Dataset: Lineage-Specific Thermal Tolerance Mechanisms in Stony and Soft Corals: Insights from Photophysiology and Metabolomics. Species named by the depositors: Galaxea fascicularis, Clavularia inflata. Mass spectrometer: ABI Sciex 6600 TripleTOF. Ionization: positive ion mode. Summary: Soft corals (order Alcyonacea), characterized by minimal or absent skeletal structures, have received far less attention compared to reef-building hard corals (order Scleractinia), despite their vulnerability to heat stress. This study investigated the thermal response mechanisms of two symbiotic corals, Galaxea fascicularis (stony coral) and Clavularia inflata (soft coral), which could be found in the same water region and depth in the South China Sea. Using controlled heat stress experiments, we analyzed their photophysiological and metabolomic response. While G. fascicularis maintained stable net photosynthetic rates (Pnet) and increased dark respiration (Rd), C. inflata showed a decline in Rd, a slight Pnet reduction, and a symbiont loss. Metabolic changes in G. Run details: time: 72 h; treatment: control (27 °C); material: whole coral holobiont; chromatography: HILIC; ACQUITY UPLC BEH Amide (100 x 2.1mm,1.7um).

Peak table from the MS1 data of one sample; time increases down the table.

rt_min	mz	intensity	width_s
5.91	196.060	1.1e6	3
5.92	300.192	1.4e7	3
5.92	162.104	3.0e6	8
5.92	154.084	2.5e6	17
5.92	171.113	2.2e6	3
5.92	182.092	1.6e6	9
5.92	201.123	1.6e6	4
5.92	383.145	1.4e6	5
5.93	329.058	1.4e7	9
5.93	665.267	5.9e6	5
5.93	679.283	5.5e6	5
5.93	540.219	4.4e6	5
5.93	554.235	2.0e6	9
5.93	703.223	1.6e6	4
5.93	175.116	1.6e6	4
5.93	790.316	1.6e6	4
5.93	183.061	1.6e6	11
5.94	214.144	4.2e6	7
5.94	217.154	2.5e6	3
5.94	102.066	1.6e6	12
5.94	96.045	1.3e6	13
5.94	178.109	1.2e6	12
5.96	174.076	8.5e6	3
5.96	126.077	7.5e6	9
5.96	118.086	6.6e6	10
5.96	128.071	3.6e6	5
5.96	125.071	3.4e6	10
5.96	174.087	2.5e6	5
5.96	100.112	1.6e6	7
5.96	157.061	1.5e6	5
5.96	132.066	1.4e6	7
5.96	129.066	1.3e6	10
5.96	200.103	1.1e6	3
5.96	97.040	1.1e6	6
5.97	148.097	9.3e6	7
5.97	171.076	8.9e6	17
5.97	98.071	6.3e6	17
5.97	142.035	6.1e6	42
5.97	159.113	5.0e6	5
5.97	90.055	4.8e6	3
5.97	112.062	4.5e6	9
5.97	95.061	3.0e6	13
5.97	216.123	2.4e6	5
5.97	127.073	2.1e6	12
5.97	85.040	1.6e6	13
5.97	199.098	1.4e6	11
5.97	173.092	1.4e6	3
5.98	381.080	1.2e7	3
5.98	200.032	3.8e6	7
5.98	193.120	3.7e6	14
5.98	134.071	2.7e6	19
5.98	181.100	2.1e6	4
5.98	415.171	2.1e6	7
5.98	161.094	1.9e6	9
5.98	439.111	1.8e6	3
5.98	198.079	1.7e6	5
5.98	116.107	1.5e6	8
5.98	123.067	1.4e6	12
5.98	144.033	1.2e6	11
5.98	171.067	1.1e6	8
5.98	425.114	1.1e6	3
5.98	177.131	1.1e6	5
5.99	365.106	1.2e7	3
5.99	190.144	5.5e6	8
5.99	96.056	4.4e6	3
5.99	120.056	2.6e6	15
5.99	121.089	2.2e6	4
5.99	130.086	1.4e6	9
5.99	200.093	1.3e6	14
5.99	191.074	1.2e6	5
5.99	261.109	1.1e6	5
5.99	151.035	1.1e6	8
6.00	82.065	5.1e6	10
6.00	176.092	3.2e6	10
6.00	164.093	1.8e6	14
6.00	85.051	1.8e6	13
6.00	173.082	1.7e6	13
6.00	114.066	1.7e6	13
6.00	99.067	1.7e6	14
6.00	330.061	1.6e6	7
6.00	138.066	1.4e6	11
6.00	140.082	1.2e6	7
6.00	91.050	1.1e6	7
6.00	473.213	1.1e6	5
6.01	118.086	6.3e6	7
6.01	99.055	6.2e6	10
6.01	192.114	6.0e6	12
6.01	150.078	1.9e6	31
6.01	136.087	1.8e6	14
6.01	175.098	1.6e6	15
6.01	235.129	1.3e6	5
6.01	159.067	1.3e6	13
6.01	112.051	1.3e6	9
6.02	117.066	6.0e6	4
6.02	192.135	5.8e6	12
6.02	275.124	5.7e6	4
6.02	110.071	5.0e6	15
6.02	112.062	4.3e6	8
6.02	359.181	3.9e6	4
6.02	125.082	3.5e6	21
6.02	87.055	3.1e6	16
6.02	177.087	2.9e6	9
6.02	135.067	2.8e6	9
6.02	149.082	2.5e6	21
6.02	160.108	2.5e6	3
6.02	192.138	2.5e6	13
6.02	164.081	1.4e6	11
6.02	192.141	1.3e6	12
6.02	201.088	1.3e6	11
6.03	83.061	8.2e6	6
6.03	98.071	6.6e6	9
6.03	122.071	5.9e6	15
6.03	100.051	4.8e6	13
6.03	111.067	3.9e6	20
6.03	108.056	3.5e6	19
6.03	204.087	2.9e6	4
6.03	166.052	1.6e6	11
6.03	116.071	1.3e6	7
6.03	176.082	1.1e6	8
6.03	175.108	1.1e6	3
6.03	319.150	1.1e6	4
6.04	186.113	4.7e6	4
6.04	84.056	4.0e6	19
6.04	111.055	3.1e6	16
6.04	216.098	2.7e6	3
6.04	186.077	1.6e6	11
6.04	144.077	1.5e6	3
6.06	170.118	7.3e6	5
6.06	192.112	5.7e6	17
6.06	96.056	5.1e6	7
6.06	134.081	4.4e6	3
6.06	97.076	3.5e6	7
6.06	222.134	2.7e6	5
6.06	204.123	2.2e6	6
6.06	185.082	1.5e6	12
6.06	111.092	1.5e6	14
6.07	229.155	1.4e7	4
6.07	114.091	6.2e6	7
6.07	240.063	4.9e6	3
6.07	250.129	2.2e6	6
6.07	158.081	1.5e6	4
6.07	81.045	1.1e6	14
6.08	184.097	1.1e7	3
6.08	142.086	7.2e6	3
6.08	129.055	2.9e6	3
6.08	156.102	2.0e6	3
6.08	98.060	1.4e6	13
6.09	246.071	4.2e6	4
6.09	206.139	3.2e6	4
6.09	196.097	3.1e6	4
6.09	317.134	2.2e6	4
6.09	258.131	1.9e6	2
6.09	328.074	1.6e6	3
6.09	112.076	1.2e6	13
6.10	86.060	3.6e6	3
6.11	104.071	4.4e6	3
6.11	184.058	2.8e6	12
6.11	189.123	2.7e6	3
6.11	262.981	2.4e6	15
6.11	214.105	2.4e6	7
6.11	132.077	2.2e6	4
6.12	182.079	5.9e6	7
6.13	184.133	5.7e6	4
6.14	1155.612	1.3e6	8
6.15	168.946	1.1e7	9
6.15	314.903	3.7e6	7
6.15	276.915	1.6e6	7
6.15	888.713	1.4e6	6
6.15	977.671	1.4e6	6
6.15	516.975	1.4e6	16
6.15	354.895	1.3e6	7
6.15	766.744	1.3e6	7
6.15	877.747	1.1e6	6
6.17	822.741	6.7e6	7
6.17	208.939	5.2e6	8
6.17	753.747	5.1e6	7
6.17	923.685	4.4e6	7
6.17	1016.659	4.4e6	7
6.17	77.969	3.6e6	7
6.17	700.767	3.5e6	6
6.17	659.277	3.2e6	5
6.17	849.222	2.6e6	5
6.17	864.751	2.4e6	6
6.17	1058.670	2.1e6	5
6.17	210.957	1.9e6	5
6.17	762.766	1.8e6	5
6.17	73.197	1.6e6	7
6.17	1005.692	1.4e6	5
6.17	844.723	1.4e6	6
6.17	1164.636	1.3e6	7
6.17	891.207	1.3e6	7
6.17	765.241	1.3e6	5
6.17	972.715	1.3e6	4
6.17	924.186	1.1e6	6
6.17	148.993	1.1e6	6
6.18	740.778	1.3e7	5
6.18	750.897	1.0e7	4
6.18	578.962	9.9e6	4
6.18	837.723	8.5e6	6
6.18	572.807	8.4e6	5
